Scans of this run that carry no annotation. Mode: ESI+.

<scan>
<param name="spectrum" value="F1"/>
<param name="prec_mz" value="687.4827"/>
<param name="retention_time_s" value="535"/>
<x>87.051 89.065 99.086 115.079 117.096 133.090 137.112 144.081 157.128 166.094 175.138 177.119 233.179 313.203 389.251 447.295 463.293 477.301 565.361 579.371 653.409 681.440</x>
<y>32 38 29 21 100 78 20 41 38 22 79 60 19 27 23 21 19 19 20 20 19 21</y>
</scan>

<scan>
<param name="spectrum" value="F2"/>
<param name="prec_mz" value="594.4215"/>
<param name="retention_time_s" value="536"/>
<x>99.086 115.080 117.096 133.090 157.107 157.126 175.137 177.115 233.179 313.202 331.207 349.186 371.243 389.252 407.230 447.292 448.294 465.269 505.335 523.309 563.378 581.354</x>
<y>30 19 99 41 23 35 68 26 29 40 24 46 29 100 30 88 23 23 79 34 35 43</y>
</scan>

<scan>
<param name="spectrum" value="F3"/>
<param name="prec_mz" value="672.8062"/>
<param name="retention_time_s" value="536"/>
<x>87.050 89.066 99.086 115.080 117.095 133.091 157.128 175.138 177.117 221.142 233.179 393.211 447.294 449.277 505.337 625.379 637.411 667.421 669.444 669.953 670.458 670.960</x>
<y>9 10 12 9 30 26 11 22 15 6 8 6 7 7 8 7 7 7 27 26 100 76</y>
</scan>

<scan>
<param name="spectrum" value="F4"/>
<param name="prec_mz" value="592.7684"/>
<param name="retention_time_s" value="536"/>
<x>87.050 89.066 99.084 115.080 117.096 133.091 157.125 175.136 233.178 313.201 331.212 349.184 389.248 407.229 447.290 476.296 505.335 523.306 563.373 581.350 590.718 591.058</x>
<y>26 27 28 43 100 39 32 76 31 24 28 27 75 40 86 29 69 36 29 44 25 33</y>
</scan>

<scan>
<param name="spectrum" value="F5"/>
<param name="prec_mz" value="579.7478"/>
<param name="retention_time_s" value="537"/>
<x>87.051 89.066 99.085 117.096 133.090 157.127 175.137 177.116 233.179 305.160 313.202 331.213 363.201 389.253 421.241 425.272 447.295 454.290 479.284 505.338 537.325 563.375</x>
<y>27 23 19 100 25 32 58 19 20 20 44 31 27 64 27 19 90 20 24 48 29 33</y>
</scan>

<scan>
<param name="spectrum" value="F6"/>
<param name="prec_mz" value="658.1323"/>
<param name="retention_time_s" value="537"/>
<x>87.049 89.065 99.086 115.080 117.095 133.090 157.127 175.139 177.116 233.177 389.253 391.231 405.252 447.289 493.293 505.334 537.326 579.368 595.370 621.414 637.419 651.430</x>
<y>35 54 43 51 100 91 23 63 39 35 29 29 26 31 22 28 26 22 23 22 22 26</y>
</scan>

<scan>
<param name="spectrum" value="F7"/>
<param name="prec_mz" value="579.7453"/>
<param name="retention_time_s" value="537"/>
<x>87.049 99.085 117.095 133.090 157.128 175.137 233.176 305.160 313.201 331.212 363.201 371.243 389.253 390.253 396.248 421.243 447.293 479.285 505.334 537.323 563.375 564.386</x>
<y>39 40 100 44 34 74 31 29 62 39 35 41 98 24 27 34 92 29 51 29 42 26</y>
</scan>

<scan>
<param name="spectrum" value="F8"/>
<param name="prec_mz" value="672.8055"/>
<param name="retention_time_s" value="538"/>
<x>87.049 89.065 99.087 115.080 117.095 133.091 144.082 157.126 166.097 175.137 177.117 221.142 233.178 389.252 447.295 505.335 525.289 621.412 669.452 669.955 670.455 670.957</x>
<y>9 13 13 10 42 34 8 11 8 29 20 8 15 15 16 14 8 8 16 21 100 77</y>
</scan>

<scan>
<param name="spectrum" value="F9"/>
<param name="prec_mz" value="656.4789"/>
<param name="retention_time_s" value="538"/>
<x>87.050 89.065 99.086 108.090 115.081 117.095 133.090 157.128 175.137 177.116 233.179 371.236 389.254 393.210 447.291 505.333 535.339 563.369 579.371 637.412 653.404 654.420</x>
<y>33 32 48 23 47 93 80 37 100 40 43 22 21 26 30 31 18 19 17 17 20 17</y>
</scan>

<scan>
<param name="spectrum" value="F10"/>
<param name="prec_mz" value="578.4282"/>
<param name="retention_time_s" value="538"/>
<x>99.085 115.081 117.096 133.091 175.137 233.180 305.162 313.202 331.212 363.204 371.243 389.252 421.241 447.293 448.298 479.284 483.309 505.336 537.327 563.372 576.040 576.376</x>
<y>26 27 100 65 60 36 40 30 49 39 35 98 33 99 35 33 31 64 38 40 28 40</y>
</scan>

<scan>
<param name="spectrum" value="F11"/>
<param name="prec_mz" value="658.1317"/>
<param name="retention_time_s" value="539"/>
<x>87.050 89.064 99.085 115.079 117.096 133.090 157.126 175.137 177.117 233.177 389.252 429.284 433.278 447.294 481.265 491.317 505.339 535.349 563.377 593.389 621.416 637.414</x>
<y>33 39 28 23 100 52 28 86 31 29 37 15 17 38 16 20 20 20 28 15 20 18</y>
</scan>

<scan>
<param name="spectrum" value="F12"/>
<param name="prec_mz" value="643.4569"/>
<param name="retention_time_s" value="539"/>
<x>87.049 89.065 99.086 108.091 115.080 117.095 133.091 157.128 175.137 177.116 233.180 349.187 389.249 391.232 419.266 447.294 477.311 537.332 579.370 593.392 637.410 640.419</x>
<y>45 35 49 23 37 100 88 41 88 51 27 25 24 23 25 40 26 27 24 28 27 26</y>
</scan>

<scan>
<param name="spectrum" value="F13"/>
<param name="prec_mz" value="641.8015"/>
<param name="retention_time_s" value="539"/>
<x>87.050 89.065 99.086 108.090 115.081 117.096 133.091 157.125 175.137 177.116 233.177 377.216 389.253 391.233 405.247 447.290 449.273 505.330 563.381 579.373 639.391 640.082</x>
<y>34 42 34 22 28 100 65 25 67 46 40 19 22 26 19 24 22 21 21 20 25 18</y>
</scan>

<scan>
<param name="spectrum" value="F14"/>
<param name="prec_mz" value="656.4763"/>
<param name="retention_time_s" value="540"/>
<x>87.050 89.064 99.086 108.090 115.080 117.095 133.091 157.127 166.094 175.137 177.117 233.178 375.240 389.252 393.211 447.294 481.264 505.341 539.300 563.380 597.351 621.421</x>
<y>29 31 30 20 25 100 58 39 22 54 32 20 20 35 19 48 28 36 23 27 19 25</y>
</scan>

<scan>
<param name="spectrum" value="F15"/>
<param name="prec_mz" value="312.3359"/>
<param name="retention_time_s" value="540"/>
<x>88.080 121.036 151.047 186.080</x>
<y>100 77 40 39</y>
</scan>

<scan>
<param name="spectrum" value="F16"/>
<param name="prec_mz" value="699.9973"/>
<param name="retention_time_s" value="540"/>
<x>115.079 117.096 157.109 157.126 175.137 186.128 233.178 313.200 331.212 371.243 389.253 447.295 448.302 505.336 506.343 563.377 564.381 621.421 679.464 680.464 698.118 698.452</x>
<y>21 88 25 24 68 35 29 28 32 28 85 100 25 81 29 67 27 57 44 22 43 48</y>
</scan>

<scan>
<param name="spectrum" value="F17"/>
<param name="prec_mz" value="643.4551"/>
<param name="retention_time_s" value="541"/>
<x>87.050 89.066 99.085 115.081 117.096 133.090 144.082 157.128 166.095 175.137 177.116 233.179 331.212 389.255 433.270 437.235 447.294 505.337 563.379 607.399 611.364 621.416</x>
<y>43 54 40 39 100 84 31 45 26 93 29 46 25 49 34 36 52 50 27 31 26 34</y>
</scan>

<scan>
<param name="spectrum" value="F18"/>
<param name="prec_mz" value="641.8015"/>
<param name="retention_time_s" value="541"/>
<x>87.049 89.066 99.085 115.079 117.096 133.091 157.127 175.138 177.117 233.179 313.201 389.252 437.236 447.296 495.282 505.338 549.350 563.380 607.395 611.362 621.421 639.412</x>
<y>20 38 23 30 100 50 33 76 27 28 21 48 24 51 20 51 21 34 20 31 29 19</y>
</scan>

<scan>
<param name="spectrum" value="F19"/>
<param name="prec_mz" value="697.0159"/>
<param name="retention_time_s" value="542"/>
<x>87.050 99.085 108.091 115.080 117.096 157.109 157.126 175.137 186.128 233.178 291.218 313.203 331.212 389.253 447.295 448.301 505.337 506.341 563.379 564.384 621.421 679.462</x>
<y>19 34 28 28 100 21 39 88 33 47 16 26 28 74 95 24 69 22 64 21 49 40</y>
</scan>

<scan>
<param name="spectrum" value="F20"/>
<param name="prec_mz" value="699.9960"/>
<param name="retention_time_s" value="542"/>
<x>99.085 117.095 133.090 157.108 157.125 175.136 186.129 233.178 313.202 331.212 371.243 389.253 390.257 447.294 448.297 505.337 506.342 563.378 621.421 679.461 698.112 698.463</x>
<y>21 79 19 36 27 81 33 33 37 39 19 88 19 100 22 76 29 60 55 50 22 40</y>
</scan>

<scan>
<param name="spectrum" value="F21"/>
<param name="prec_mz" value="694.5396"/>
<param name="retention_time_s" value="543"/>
<x>99.086 115.081 117.096 133.091 137.111 157.110 157.126 175.138 177.118 186.128 233.178 313.200 331.213 371.245 389.254 447.295 505.336 563.378 564.388 621.420 622.424 679.460</x>
<y>24 15 100 20 15 17 32 73 17 24 38 21 21 17 54 59 69 39 16 41 17 30</y>
</scan>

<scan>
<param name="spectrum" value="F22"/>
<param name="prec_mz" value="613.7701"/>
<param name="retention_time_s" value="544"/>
<x>87.049 89.065 99.085 115.081 117.096 133.091 144.082 157.125 175.137 177.119 285.015 331.212 349.184 355.073 389.251 393.212 407.226 447.294 505.332 523.311 563.378 581.354</x>
<y>43 43 35 49 100 54 20 26 69 35 19 21 24 54 67 20 20 64 39 21 44 20</y>
</scan>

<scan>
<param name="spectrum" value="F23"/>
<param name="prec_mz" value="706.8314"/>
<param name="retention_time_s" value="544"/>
<x>87.050 89.065 99.085 115.080 117.095 133.090 157.127 166.095 175.137 177.116 233.178 389.251 393.209 405.249 463.291 521.331 593.384 609.379 667.428 670.460 681.434 697.443</x>
<y>19 19 30 29 100 68 33 28 65 45 19 17 15 16 16 18 15 17 15 16 22 18</y>
</scan>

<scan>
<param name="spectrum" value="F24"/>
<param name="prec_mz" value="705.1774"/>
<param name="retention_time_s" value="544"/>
<x>87.050 89.065 99.087 108.091 115.080 117.095 133.090 144.082 157.127 175.137 177.116 233.177 393.212 437.237 447.286 519.329 579.372 670.456 681.445 697.432 703.126 703.447</x>
<y>33 41 46 18 41 100 98 22 44 62 37 41 19 18 22 20 19 23 21 20 19 17</y>
</scan>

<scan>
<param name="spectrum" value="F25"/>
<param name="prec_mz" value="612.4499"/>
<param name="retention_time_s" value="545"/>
<x>87.049 89.065 99.086 115.080 117.095 133.090 157.127 175.137 223.067 233.179 285.012 313.203 349.188 355.072 371.238 389.249 407.224 447.292 505.332 523.310 563.377 581.351</x>
<y>32 38 28 30 100 45 26 82 29 37 37 31 37 73 25 73 31 65 54 27 44 30</y>
</scan>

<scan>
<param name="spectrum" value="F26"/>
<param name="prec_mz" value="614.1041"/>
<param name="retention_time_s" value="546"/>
<x>87.050 99.086 115.080 117.096 133.089 175.137 177.118 233.177 313.202 331.210 349.185 355.072 389.251 407.224 418.263 447.293 448.298 465.269 505.336 523.313 563.379 581.354</x>
<y>24 32 33 100 47 66 30 22 36 27 57 44 72 30 23 86 27 34 67 30 46 49</y>
</scan>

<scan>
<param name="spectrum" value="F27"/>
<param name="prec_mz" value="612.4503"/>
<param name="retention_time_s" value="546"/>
<x>99.087 115.080 117.096 133.091 157.127 175.136 233.177 313.203 331.210 349.188 355.073 389.252 407.227 447.294 448.299 465.272 476.301 505.336 523.309 563.374 581.355 610.396</x>
<y>29 37 85 44 21 57 29 29 28 34 29 55 25 100 23 24 22 62 23 36 33 23</y>
</scan>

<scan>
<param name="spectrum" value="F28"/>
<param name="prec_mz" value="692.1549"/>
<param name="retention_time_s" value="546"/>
<x>87.050 89.065 99.085 115.080 117.095 133.091 157.128 175.137 177.117 233.178 389.255 391.233 393.211 447.293 505.334 507.320 521.334 563.376 621.421 637.412 651.431 683.419</x>
<y>30 35 38 38 100 71 50 98 39 44 26 17 19 33 33 19 17 22 26 22 17 21</y>
</scan>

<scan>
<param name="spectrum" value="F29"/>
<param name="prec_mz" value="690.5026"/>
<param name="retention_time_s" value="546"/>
<x>87.050 89.066 99.085 108.092 115.080 117.096 133.090 144.082 157.127 175.137 177.116 233.179 447.293 449.275 503.322 505.334 535.346 637.416 679.453 688.111 688.446 688.782</x>
<y>27 25 27 16 43 100 59 16 42 57 41 28 23 16 17 24 18 18 16 21 22 21</y>
</scan>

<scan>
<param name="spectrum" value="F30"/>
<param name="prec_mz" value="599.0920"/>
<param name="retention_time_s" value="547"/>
<x>87.050 89.065 99.086 117.096 133.090 157.126 175.137 177.115 233.179 305.162 313.201 331.215 363.200 371.244 389.253 447.295 479.285 505.336 537.326 563.378 595.366 596.378</x>
<y>29 31 40 100 50 31 83 26 40 25 28 25 35 28 72 90 34 76 41 48 40 23</y>
</scan>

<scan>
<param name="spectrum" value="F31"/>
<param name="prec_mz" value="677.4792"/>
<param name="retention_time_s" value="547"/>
<x>87.049 89.065 99.086 115.080 117.095 133.090 157.128 175.137 177.117 233.179 349.185 377.217 391.231 405.245 447.290 535.341 565.355 579.370 609.384 637.423 667.425 674.448</x>
<y>32 46 58 27 100 78 41 67 46 41 23 21 29 22 22 20 23 28 22 24 25 28</y>
</scan>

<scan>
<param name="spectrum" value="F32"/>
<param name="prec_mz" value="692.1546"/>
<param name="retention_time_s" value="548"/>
<x>87.050 89.065 99.086 115.080 117.095 133.090 157.126 175.137 177.117 233.179 389.253 419.260 433.277 447.296 477.300 505.338 549.363 563.375 607.403 621.423 623.401 679.460</x>
<y>24 37 35 39 100 71 38 76 33 54 23 17 20 24 23 46 20 31 18 26 20 25</y>
</scan>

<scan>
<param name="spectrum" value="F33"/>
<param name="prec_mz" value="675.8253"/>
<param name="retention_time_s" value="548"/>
<x>87.049 89.064 99.085 115.081 117.096 133.090 144.083 157.127 175.137 177.117 233.180 405.245 419.263 449.277 463.287 507.321 523.312 535.350 579.369 637.419 667.422 674.104</x>
<y>40 32 31 34 100 87 23 38 87 54 31 20 23 19 23 20 18 19 23 21 19 21</y>
</scan>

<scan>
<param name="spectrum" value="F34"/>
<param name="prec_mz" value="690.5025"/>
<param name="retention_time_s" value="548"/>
<x>87.050 89.066 99.086 115.080 117.096 133.090 144.081 157.126 166.095 175.137 177.118 233.179 389.256 447.296 505.335 549.356 563.376 621.418 679.464 688.109 688.447 688.783</x>
<y>23 22 31 29 100 52 17 33 17 74 25 39 23 40 30 16 19 22 17 30 43 30</y>
</scan>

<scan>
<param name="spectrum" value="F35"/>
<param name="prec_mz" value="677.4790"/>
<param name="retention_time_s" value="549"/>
<x>81.037 87.050 89.065 99.085 115.080 117.095 133.090 144.081 157.126 175.137 177.116 233.179 349.186 389.254 405.248 447.291 479.288 505.329 521.330 563.373 637.419 651.429</x>
<y>18 39 40 52 41 100 53 26 53 70 36 40 18 20 20 28 23 27 20 19 20 23</y>
</scan>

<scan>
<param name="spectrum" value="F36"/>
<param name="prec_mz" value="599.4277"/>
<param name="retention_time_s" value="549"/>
<x>87.050 99.086 115.081 117.096 133.091 157.126 175.137 233.176 305.159 313.203 331.213 389.253 421.242 425.261 447.296 448.297 454.288 479.285 505.334 537.328 563.378 595.362</x>
<y>28 42 30 100 30 26 59 40 30 27 42 82 37 23 82 24 39 31 64 35 50 55</y>
</scan>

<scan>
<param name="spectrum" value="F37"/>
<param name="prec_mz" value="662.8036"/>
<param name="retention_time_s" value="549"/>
<x>87.048 89.065 99.086 115.080 117.096 133.090 151.090 157.126 175.138 177.116 233.177 377.216 389.251 435.257 447.292 449.276 477.303 507.313 523.308 609.381 623.400 653.411</x>
<y>37 41 45 45 100 78 27 40 98 64 47 28 30 37 41 28 30 38 27 30 30 34</y>
</scan>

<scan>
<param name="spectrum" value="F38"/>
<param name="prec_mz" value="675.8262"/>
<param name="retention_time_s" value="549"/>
<x>87.050 89.066 99.086 115.080 117.095 133.090 144.081 157.126 175.137 177.116 233.179 371.235 389.252 433.279 447.291 505.339 539.306 563.375 593.385 621.421 665.451 673.767</x>
<y>22 36 47 34 100 66 26 32 85 38 46 17 28 24 28 28 20 25 20 23 17 18</y>
</scan>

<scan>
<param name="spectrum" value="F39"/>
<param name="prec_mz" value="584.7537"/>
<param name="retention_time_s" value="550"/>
<x>89.066 108.090 117.096 133.091 175.136 177.116 233.178 313.201 319.173 331.213 371.244 377.216 389.253 403.250 432.269 435.258 447.295 448.299 493.301 505.339 551.338 563.382</x>
<y>21 21 100 33 54 25 33 38 27 35 27 42 79 29 24 30 75 25 43 59 37 47</y>
</scan>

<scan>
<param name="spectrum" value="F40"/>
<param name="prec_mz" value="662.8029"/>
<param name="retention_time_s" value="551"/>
<x>87.049 89.065 99.086 115.080 117.096 133.090 144.081 157.126 175.136 177.116 233.179 389.253 433.280 447.293 505.338 535.349 549.358 563.379 607.406 609.382 621.414 625.374</x>
<y>33 39 39 43 100 84 18 36 60 33 33 32 22 31 33 18 20 27 17 20 22 16</y>
</scan>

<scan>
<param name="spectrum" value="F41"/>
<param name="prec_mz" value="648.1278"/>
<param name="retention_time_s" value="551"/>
<x>87.050 89.065 99.085 115.080 117.095 133.090 157.126 175.137 177.116 233.179 389.251 391.231 405.249 419.263 435.256 447.292 463.287 521.329 623.399 637.413 644.757 645.092</x>
<y>27 28 45 36 100 64 31 73 37 30 22 19 20 19 20 26 20 20 19 20 19 22</y>
</scan>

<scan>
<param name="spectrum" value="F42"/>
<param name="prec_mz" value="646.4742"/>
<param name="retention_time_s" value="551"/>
<x>87.048 89.065 99.086 115.080 117.095 133.090 144.082 157.127 175.137 177.117 233.179 389.252 432.272 447.292 449.276 463.292 505.334 535.345 563.377 623.393 637.418 644.757</x>
<y>19 34 26 35 100 52 18 33 66 36 32 22 18 32 20 23 18 23 21 21 23 28</y>
</scan>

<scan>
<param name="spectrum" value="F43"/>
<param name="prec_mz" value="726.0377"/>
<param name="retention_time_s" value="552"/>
<x>87.049 99.086 108.091 115.080 117.095 133.090 157.108 157.127 175.137 186.128 233.179 313.202 331.211 389.253 447.294 448.295 505.336 506.338 563.378 621.420 622.424 679.462</x>
<y>21 29 18 30 100 17 25 30 83 28 47 19 27 61 72 20 66 20 52 44 17 34</y>
</scan>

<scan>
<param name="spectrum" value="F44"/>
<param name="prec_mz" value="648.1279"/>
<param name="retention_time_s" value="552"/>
<x>87.049 89.064 99.086 115.080 117.096 133.090 157.126 175.137 177.115 233.177 389.249 405.251 433.280 447.292 449.275 477.303 505.331 563.378 593.389 609.388 621.418 625.381</x>
<y>26 32 28 32 100 70 22 70 39 33 28 19 23 41 18 17 26 28 19 18 20 17</y>
</scan>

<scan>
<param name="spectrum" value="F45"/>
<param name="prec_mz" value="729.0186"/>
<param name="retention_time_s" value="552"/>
<x>99.085 117.096 133.090 157.108 157.126 175.136 186.129 233.178 313.201 331.212 371.242 389.253 447.293 448.298 505.336 506.337 563.377 564.382 621.420 622.425 679.461 727.479</x>
<y>17 84 17 24 23 53 45 26 22 26 17 70 92 27 75 24 65 25 58 21 46 100</y>
</scan>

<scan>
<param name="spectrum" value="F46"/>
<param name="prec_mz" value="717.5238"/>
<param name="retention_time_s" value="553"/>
<x>87.050 99.085 108.091 115.080 117.095 133.090 137.111 157.126 175.137 186.129 233.179 313.200 331.212 389.253 447.294 448.298 505.337 563.378 564.379 621.415 664.104 679.458</x>
<y>21 25 26 31 100 20 16 34 79 14 36 16 24 46 52 15 44 28 15 34 15 24</y>
</scan>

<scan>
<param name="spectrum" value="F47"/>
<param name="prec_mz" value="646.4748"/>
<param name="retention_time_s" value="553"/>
<x>87.049 89.065 99.085 115.079 117.096 133.090 157.127 175.136 177.114 233.178 313.201 371.235 389.251 393.211 447.294 498.313 505.334 563.379 567.337 621.419 625.378 644.080</x>
<y>26 28 23 42 100 53 36 53 39 38 18 21 34 26 42 19 39 36 19 27 28 19</y>
</scan>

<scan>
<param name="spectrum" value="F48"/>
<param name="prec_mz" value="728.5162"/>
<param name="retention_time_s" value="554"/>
<x>99.086 117.096 133.091 157.108 157.125 175.136 186.128 233.178 313.202 331.213 371.242 389.253 390.255 447.294 448.298 505.335 506.339 563.378 564.379 621.419 622.420 679.462</x>
<y>31 84 19 32 27 68 40 32 30 36 22 91 21 100 24 91 24 79 24 60 21 52</y>
</scan>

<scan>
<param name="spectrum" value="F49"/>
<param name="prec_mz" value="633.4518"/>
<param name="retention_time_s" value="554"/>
<x>87.050 89.065 99.085 115.080 117.096 133.089 157.127 175.137 177.118 233.177 349.185 389.247 405.248 419.264 433.279 447.293 505.332 535.343 563.374 581.354 593.385 621.416</x>
<y>26 44 35 32 100 58 36 84 32 38 21 37 25 31 29 59 26 26 37 21 22 24</y>
</scan>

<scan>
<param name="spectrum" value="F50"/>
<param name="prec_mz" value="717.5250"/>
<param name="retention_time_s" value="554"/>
<x>87.049 99.085 108.091 115.079 117.096 133.091 157.109 157.126 175.137 233.179 313.202 331.211 371.241 389.254 447.294 505.336 563.379 621.420 664.106 679.463 713.805 714.138</x>
<y>19 29 25 38 100 24 20 31 94 49 16 16 16 48 56 45 41 39 17 25 24 18</y>
</scan>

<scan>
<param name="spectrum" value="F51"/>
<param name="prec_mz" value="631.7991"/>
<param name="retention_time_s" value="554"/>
<x>87.049 89.065 99.086 115.080 117.095 133.090 157.126 175.137 177.117 233.178 349.186 389.253 419.262 433.275 447.292 505.333 523.310 563.377 581.356 593.383 621.419 630.079</x>
<y>28 24 36 30 100 62 36 69 30 36 26 41 19 19 48 42 18 37 21 20 25 19</y>
</scan>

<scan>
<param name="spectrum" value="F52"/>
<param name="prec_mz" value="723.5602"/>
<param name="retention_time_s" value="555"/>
<x>87.049 99.085 108.091 115.080 117.096 133.091 157.109 157.126 175.137 177.117 186.129 233.179 313.200 331.210 389.253 447.293 448.297 505.336 506.340 563.376 621.420 679.462</x>
<y>34 35 19 38 100 38 23 39 90 28 25 55 20 28 70 76 16 73 18 58 46 35</y>
</scan>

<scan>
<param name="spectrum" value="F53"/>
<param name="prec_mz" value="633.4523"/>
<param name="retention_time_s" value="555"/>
<x>87.049 89.065 99.086 115.080 117.096 133.090 157.126 175.137 177.117 233.178 313.200 331.213 349.187 389.253 407.230 433.277 447.295 505.334 523.311 563.374 581.351 621.420</x>
<y>23 36 34 38 100 42 25 75 24 27 22 24 34 52 27 21 59 62 26 44 34 42</y>
</scan>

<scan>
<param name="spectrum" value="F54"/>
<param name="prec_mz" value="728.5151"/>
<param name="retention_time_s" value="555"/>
<x>99.084 115.080 117.096 133.090 157.109 157.126 175.136 186.128 233.178 313.201 331.211 371.240 389.253 390.257 447.294 448.297 505.337 506.338 563.377 564.384 621.420 679.461</x>
<y>38 30 84 27 25 39 69 39 32 39 37 24 95 24 100 25 88 25 75 22 70 53</y>
</scan>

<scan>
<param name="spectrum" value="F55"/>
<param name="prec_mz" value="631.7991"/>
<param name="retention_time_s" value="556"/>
<x>87.049 89.065 99.085 115.080 117.096 133.090 157.127 175.136 177.116 233.177 331.207 349.185 389.252 407.225 447.294 465.271 505.334 563.377 581.353 621.415 629.411 629.742</x>
<y>28 21 27 36 100 48 31 71 25 35 31 28 56 23 79 27 62 42 34 30 31 28</y>
</scan>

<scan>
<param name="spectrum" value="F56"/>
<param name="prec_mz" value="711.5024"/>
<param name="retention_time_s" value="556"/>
<x>87.050 89.066 99.085 108.090 115.080 117.096 133.090 144.081 151.090 157.125 175.137 177.115 233.178 463.292 505.333 595.369 609.383 653.409 667.427 681.438 708.128 708.463</x>
<y>34 48 38 20 38 100 91 21 18 32 88 38 49 19 21 23 24 24 22 24 31 24</y>
</scan>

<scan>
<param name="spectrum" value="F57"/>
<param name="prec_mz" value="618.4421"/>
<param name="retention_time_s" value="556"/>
<x>89.065 99.084 108.091 115.080 117.095 133.091 157.127 175.137 177.116 233.177 313.200 363.200 389.254 419.264 421.242 447.297 505.335 537.325 563.372 595.369 615.400 615.739</x>
<y>25 31 21 38 100 58 27 82 29 42 22 29 54 23 21 57 48 26 32 36 26 20</y>
</scan>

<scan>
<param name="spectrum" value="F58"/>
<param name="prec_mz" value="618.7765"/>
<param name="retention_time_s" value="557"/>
<x>87.050 89.065 99.085 115.080 117.096 133.091 157.127 175.138 177.116 233.177 305.159 313.202 331.211 363.202 371.244 389.252 421.245 447.293 479.281 505.333 563.377 595.370</x>
<y>26 24 29 28 100 44 36 57 24 25 20 21 23 33 24 51 20 69 24 49 48 27</y>
</scan>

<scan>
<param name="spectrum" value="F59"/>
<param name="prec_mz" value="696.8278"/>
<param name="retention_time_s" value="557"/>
<x>87.049 89.065 99.086 115.080 117.096 133.091 144.082 157.126 175.137 177.116 233.179 333.188 347.208 419.266 449.270 537.327 595.378 637.414 653.410 667.423 681.441 693.790</x>
<y>35 37 39 32 100 77 20 40 66 32 34 20 21 20 23 20 20 20 21 24 24 27</y>
</scan>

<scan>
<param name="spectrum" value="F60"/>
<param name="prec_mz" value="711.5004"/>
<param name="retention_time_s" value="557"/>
<x>87.050 89.065 99.085 115.080 117.096 133.090 144.080 157.127 166.094 175.137 177.116 233.177 389.245 393.211 447.293 505.336 563.370 593.388 651.432 708.132 708.468 709.469</x>
<y>35 33 45 46 100 62 26 40 18 67 39 38 18 22 17 19 17 21 20 25 19 17</y>
</scan>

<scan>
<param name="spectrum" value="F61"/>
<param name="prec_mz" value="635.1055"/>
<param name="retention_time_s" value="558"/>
<x>99.086 117.097 133.090 157.126 175.136 177.117 233.180 313.198 331.213 349.185 371.241 389.252 407.228 418.257 447.292 465.273 476.300 505.331 523.309 563.374 581.350 621.414</x>
<y>26 100 28 28 64 22 23 28 31 39 26 73 26 29 89 24 34 76 24 67 36 50</y>
</scan>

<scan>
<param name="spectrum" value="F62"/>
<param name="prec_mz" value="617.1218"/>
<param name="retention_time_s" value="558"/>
<x>87.049 89.065 99.085 115.081 117.096 133.090 157.127 175.137 177.116 233.179 305.160 313.200 331.210 363.201 389.254 421.244 447.294 479.283 505.337 537.323 563.377 595.366</x>
<y>25 29 32 26 100 44 29 70 25 46 27 28 31 31 60 26 70 24 72 35 46 41</y>
</scan>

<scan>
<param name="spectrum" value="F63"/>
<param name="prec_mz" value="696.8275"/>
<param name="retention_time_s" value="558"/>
<x>87.050 89.065 99.085 115.080 117.096 133.091 144.080 157.127 175.137 177.116 233.179 405.250 447.289 463.290 477.304 505.332 507.317 579.375 639.397 653.412 681.442 683.423</x>
<y>37 41 46 40 100 72 24 35 77 40 39 24 28 26 25 27 21 25 23 23 26 25</y>
</scan>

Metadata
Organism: Mus musculus
Acquired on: impact
Preparation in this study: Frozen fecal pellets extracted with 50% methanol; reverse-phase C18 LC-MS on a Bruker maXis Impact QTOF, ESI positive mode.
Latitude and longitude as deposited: 32.84 N, 117.26 W
Time: day 0 post-infection
Material: feces
Extract: 50% methanol
Method: LC-MS C18 positive ESI, maXis Impact
Infection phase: pre
Health: Chagas disease (infected)
Treatment: Trypanosoma cruzi infection (CL+Luc)
